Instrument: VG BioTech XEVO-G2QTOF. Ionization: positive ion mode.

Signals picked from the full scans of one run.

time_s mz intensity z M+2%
111 111.019 3.5e2 - -
111 158.003 3.9e2 - -
112 256.965 3.8e2 - -
112 96.961 3.4e2 - -
112 111.021 4.9e2 - -
114 87.101 6.6e2 - -
115 96.961 3.5e2 - -
115 128.952 7.0e2 - -
115 279.097 3.5e2 - -
115 182.986 5.2e2 - -
116 228.967 4.7e2 - -
116 96.962 4.3e2 - -
116 89.509 3.5e2 - -
116 152.056 3.2e2 - -
116 299.113 3.2e2 - -
116 299.118 4.5e2 - -
116 158.003 4.1e2 - -
117 137.064 5.2e2 - -
117 425.027 4.9e2 - -
117 87.101 5.2e2 - -
117 134.108 4.2e2 - -
117 583.164 6.4e2 - -
118 87.099 4.5e2 - -
119 186.958 7.1e2 - -
120 158.002 3.6e2 - -
120 86.091 3.7e2 - -
120 169.980 3.3e2 - -
120 89.507 4.7e2 - -
121 229.155 4.2e2 1 -
121 169.976 3.6e2 - -
121 158.004 4.8e2 - -
121 342.141 3.4e2 - -
121 154.991 3.3e2 - -
122 184.984 3.2e2 - -
123 171.150 3.6e2 - -
123 184.988 4.4e2 - -
123 195.069 4.3e2 - -
124 203.081 3.3e2 - -
125 275.112 5.3e2 - -
125 89.507 3.5e2 - -
125 169.977 4.4e2 - -
127 287.106 3.9e2 - -
128 182.986 7.5e2 - -
128 128.953 5.6e2 - -
128 233.984 3.6e2 - -
128 89.509 3.2e2 - -
128 159.965 3.2e2 - -
129 171.993 3.5e2 - -
130 132.103 6.1e2 1 -
130 112.019 4.8e2 - -
130 156.969 3.3e2 - -
130 158.006 3.3e2 - -
131 184.985 4.3e2 - -
131 156.967 3.7e2 - -
131 158.004 4.9e2 - -
132 116.071 6.3e2 1 -
132 286.140 4.2e2 - -
132 227.074 4.6e2 - -
132 171.150 4.1e2 - -
132 164.071 6.9e2 1 -
132 199.990 3.3e2 - -
133 184.985 3.6e2 - -
133 159.964 3.5e2 - -
133 171.995 5.7e2 - -
133 210.079 4.6e2 - -
135 302.121 4.1e2 - -
135 302.125 3.8e2 - -
135 96.961 5.0e2 - -
136 169.978 5.2e2 - -
136 156.966 3.6e2 - -
136 158.003 5.5e2 - -
136 247.128 5.6e2 - -
137 138.055 4.4e2 - -
138 306.039 3.9e2 - -
138 184.987 3.3e2 - -
138 275.113 5.3e2 1 -
138 89.508 5.2e2 - -
138 112.019 4.5e2 - -
139 159.961 3.5e2 - -
140 158.004 4.2e2 - -
140 549.160 3.3e2 - -
140 190.087 7.5e2 1 -
141 128.949 6.6e2 - -
141 159.964 4.1e2 - -
142 171.990 3.2e2 - -
142 302.122 3.8e2 - -
142 110.018 5.1e2 - -
143 89.506 3.6e2 - -
143 124.040 4.0e2 - -
143 200.094 6.4e2 - -
143 196.060 3.8e2 - -
143 182.983 5.1e2 - -
143 156.964 4.1e2 - -
143 184.986 3.5e2 - -
144 171.995 4.9e2 - -
144 199.991 3.4e2 - -
144 384.116 3.3e2 - -
144 365.191 4.9e2 - -
145 158.947 3.4e2 - -
145 158.002 4.0e2 - -
145 110.022 7.4e2 - -
145 89.508 4.2e2 - -
145 241.054 3.4e2 - -
146 159.966 3.6e2 - -
146 162.055 6.0e2 1 -
146 158.005 5.5e2 - -
147 169.978 5.2e2 - -
147 342.218 3.2e2 - -
147 231.051 6.3e2 - -
147 156.968 4.3e2 - -
148 319.141 5.1e2 - -
148 171.150 3.3e2 - -
148 154.992 3.5e2 - -
148 127.039 5.9e2 - -
148 171.998 3.9e2 - -
148 111.022 6.6e2 - -
148 223.055 5.2e2 - -
149 146.062 3.8e2 - -
149 89.508 6.1e2 - -
149 202.110 3.6e2 - -
149 240.053 6.9e2 - -
149 342.214 6.4e2 1 -
149 199.992 4.0e2 - -
150 156.968 3.8e2 - -
150 319.139 5.7e2 - -
150 158.007 3.3e2 - -
150 96.962 5.1e2 - -
150 350.069 3.2e2 - -
151 206.047 4.2e2 - -
152 184.987 3.3e2 - -
152 229.155 6.1e2 1 -
153 158.082 6.3e2 - -
153 116.071 6.9e2 - -
153 355.116 4.6e2 - -
154 166.088 5.4e2 - -
154 156.968 4.0e2 - -
155 113.964 7.2e2 - -
155 199.061 4.0e2 - -
156 89.510 4.3e2 - -
158 89.507 6.7e2 - -
158 400.146 5.4e2 - -
159 188.111 6.7e2 - -
159 199.989 4.4e2 - -
159 184.985 3.3e2 - -
160 156.966 4.2e2 - -
160 169.978 5.5e2 - -
160 171.993 4.7e2 - -
160 89.508 3.3e2 - -
161 199.991 3.8e2 - -
161 154.990 4.1e2 - -
162 171.151 3.9e2 - -
162 112.018 4.7e2 - -
162 229.156 6.5e2 - -
163 284.994 4.2e2 - -
163 261.133 4.2e2 - -
163 239.149 6.9e2 - -
163 213.038 3.9e2 - -
164 229.151 3.7e2 - -
164 199.989 4.0e2 - -
164 116.068 4.0e2 - -
164 284.991 4.0e2 - -
164 184.989 3.5e2 - -
165 89.507 6.3e2 - -
165 171.150 4.3e2 - -
166 137.986 3.5e2 - -
166 89.509 3.4e2 - -
166 158.004 5.5e2 - -
166 171.150 3.4e2 - -
167 112.019 5.0e2 - -
167 159.965 4.3e2 - -
167 156.968 3.3e2 - -
167 199.988 4.6e2 - -
168 184.985 3.6e2 - -
168 116.073 5.0e2 - -
168 111.985 3.2e2 - -
169 144.082 7.2e2 - -
169 203.084 4.2e2 - -
169 258.006 4.1e2 - -
169 171.149 3.2e2 - -
169 279.097 3.7e2 - -
169 307.171 6.3e2 - -
169 89.509 5.1e2 - -
169 221.093 4.3e2 - -
169 170.061 5.0e2 - -
169 162.056 3.6e2 - -
169 277.168 7.4e2 1 -
169 130.066 7.4e2 - -
169 191.082 3.3e2 - -
169 209.095 4.5e2 - -
170 112.017 3.7e2 - -
170 159.965 4.3e2 - -
170 147.065 4.7e2 - -
170 130.064 3.9e2 - -
170 169.976 3.7e2 - -
170 171.994 4.2e2 - -
171 334.035 4.4e2 - -
171 190.074 3.8e2 - -
171 98.514 3.6e2 - -
172 154.992 3.8e2 - -
172 96.962 5.3e2 - -
173 159.094 4.4e2 - -
173 184.988 4.3e2 - -
173 199.989 4.2e2 - -
173 171.994 5.4e2 - -
174 154.992 3.6e2 - -
174 137.024 5.1e2 - -
174 98.513 3.3e2 - -
174 169.979 5.5e2 - -
175 89.508 5.1e2 - -
175 171.150 3.2e2 - -
175 342.105 5.1e2 - -
176 196.046 3.5e2 - -
176 395.016 5.6e2 - -
176 132.048 4.9e2 - -
176 199.986 3.7e2 - -
176 89.508 5.1e2 - -
176 184.984 3.6e2 - -
177 116.072 4.7e2 - -
177 395.005 3.4e2 - -
178 182.986 7.4e2 - -
178 156.967 4.2e2 - -
178 283.177 7.0e2 - -
178 199.990 5.0e2 - -
179 171.995 4.8e2 - -
179 89.508 4.8e2 - -
179 156.964 3.9e2 - -
180 263.141 4.1e2 - -
180 113.965 5.9e2 - -
180 156.967 3.5e2 - -
181 154.991 4.1e2 - -
181 207.067 3.6e2 - -
181 89.508 5.3e2 - -
182 207.067 5.7e2 - -
182 171.152 3.5e2 - -
182 96.962 4.9e2 - -
183 116.071 5.2e2 - -
183 184.988 3.2e2 - -
183 89.510 4.7e2 - -
183 279.138 4.2e2 1 -
183 279.133 4.0e2 - -
183 279.095 3.3e2 - -
183 113.963 4.7e2 - -
183 156.967 4.8e2 - -
184 89.508 6.0e2 - -
184 199.986 3.2e2 - -
185 467.074 5.4e2 1 -
185 184.117 4.9e2 - -
185 111.985 3.6e2 - -
185 234.101 4.6e2 - -
186 234.099 6.5e2 - -
186 159.965 4.5e2 - -
186 188.070 3.3e2 - -
186 130.161 3.2e2 - -
186 467.080 3.4e2 - -
187 156.965 3.7e2 - -
187 199.988 4.6e2 - -
189 259.122 4.5e2 - -
189 174.038 3.9e2 - -
189 171.150 3.6e2 - -
189 407.072 3.2e2 - -
189 189.049 6.3e2 - -
189 498.173 3.6e2 1 -
190 370.116 5.1e2 - -
190 239.050 5.0e2 - -
190 259.125 4.4e2 - -
191 158.002 3.7e2 - -
191 199.988 3.8e2 - -
191 165.056 3.6e2 - -
191 327.203 5.9e2 - -
191 147.044 5.4e2 - -
191 159.965 4.5e2 - -
191 327.207 4.5e2 - -
192 156.968 4.3e2 - -
193 165.057 3.3e2 - -
193 171.993 4.8e2 - -
193 98.513 3.6e2 - -
193 89.507 6.2e2 - -
193 199.988 4.3e2 - -
194 158.004 6.2e2 - -
194 154.991 4.7e2 - -
194 208.064 4.2e2 - -
194 184.987 4.8e2 - -
194 422.138 3.5e2 - -
194 137.988 3.4e2 - -
195 116.072 5.1e2 - -
195 743.228 5.2e2 - -
195 434.127 3.6e2 - -
195 112.021 4.1e2 - -
195 440.153 3.3e2 - -
196 171.994 5.0e2 - -
196 96.962 4.6e2 - -
196 596.168 7.1e2 - -
196 434.114 3.7e2 - -
196 159.965 4.4e2 - -
197 182.982 5.8e2 - -
197 742.220 4.5e2 - -
197 156.967 3.3e2 - -
198 116.073 3.8e2 - -
199 96.963 3.5e2 - -
200 171.151 3.6e2 - -
201 169.974 4.4e2 - -
201 137.989 3.2e2 - -
201 184.987 4.1e2 - -
201 154.992 4.1e2 - -
201 156.968 3.5e2 - -
201 116.071 5.7e2 - -
201 177.056 3.5e2 - -
202 89.504 4.3e2 - -
202 169.978 6.5e2 - -
202 386.122 6.4e2 1 -
202 440.042 6.9e2 - -
202 409.107 5.4e2 1 -
202 409.121 3.9e2 - -
202 98.514 3.3e2 - -
202 96.963 4.5e2 - -
203 409.113 5.1e2 - -
203 432.185 4.0e2 1 -
203 175.041 3.3e2 - -
203 89.506 6.7e2 - -
203 371.230 4.9e2 - -
204 130.069 5.3e2 - -
204 113.965 6.5e2 - -
204 256.061 3.4e2 - -
205 130.066 5.5e2 - -
205 189.128 5.4e2 - -
205 89.506 5.1e2 - -
205 182.989 5.1e2 - -
205 147.046 3.6e2 - -
205 427.121 6.0e2 1 -
205 225.149 4.8e2 - -
205 432.262 3.4e2 1 -
206 159.964 4.0e2 - -
206 179.073 3.9e2 - -
206 156.966 4.0e2 - -
206 193.126 3.9e2 - -
206 147.043 4.2e2 - -
206 111.986 3.9e2 - -
207 89.509 4.1e2 - -
207 96.959 4.1e2 - -
207 341.136 4.1e2 - -
207 171.151 3.2e2 - -
208 111.987 3.2e2 - -
208 432.188 3.3e2 - -
208 154.991 6.0e2 - -
209 171.150 3.5e2 - -
209 182.965 3.5e2 - -
209 159.966 3.6e2 - -
210 116.072 5.5e2 - -
210 156.967 4.2e2 - -
210 199.987 4.4e2 - -
211 171.994 7.2e2 - -
211 89.508 6.0e2 - -
211 98.514 3.5e2 - -
211 154.989 3.9e2 - -
212 159.963 4.4e2 - -
212 199.990 4.1e2 - -
212 1343.350 4.4e2 1 -
212 163.114 5.1e2 - -
212 189.129 5.9e2 - -
212 409.186 4.6e2 - -
213 440.114 4.2e2 1 -
213 149.097 4.7e2 - -
213 113.965 6.1e2 - -
213 432.259 6.3e2 - -
213 225.150 5.4e2 - -
213 184.987 3.4e2 - -
214 199.991 4.2e2 - -
214 269.061 3.3e2 - -
215 154.990 3.4e2 - -
215 156.967 4.0e2 - -
215 89.504 3.3e2 - -
216 161.080 5.1e2 - -
216 199.989 5.3e2 - -
216 237.190 6.2e2 - -
217 207.142 3.5e2 - -
217 169.978 7.4e2 - -
217 145.932 3.8e2 - -
217 111.987 3.5e2 - -
218 215.075 4.0e2 - -
218 328.031 3.8e2 - -
219 207.068 4.1e2 - -
219 154.993 4.6e2 - -
219 209.154 6.0e2 1 -
220 191.142 4.2e2 - -
220 111.523 3.2e2 - -
221 304.138 4.1e2 - -
221 89.507 6.2e2 - -
221 163.042 4.0e2 - -
221 443.301 3.7e2 - -
221 596.169 7.5e2 - -
221 159.964 3.6e2 - -
222 209.047 4.8e2 - -
222 476.306 3.6e2 - -
222 156.967 4.2e2 - -
223 156.965 3.3e2 - -
224 139.987 3.2e2 - -
224 169.978 7.4e2 - -
224 112.019 7.4e2 - -
224 207.065 4.7e2 - -
224 184.986 3.6e2 - -
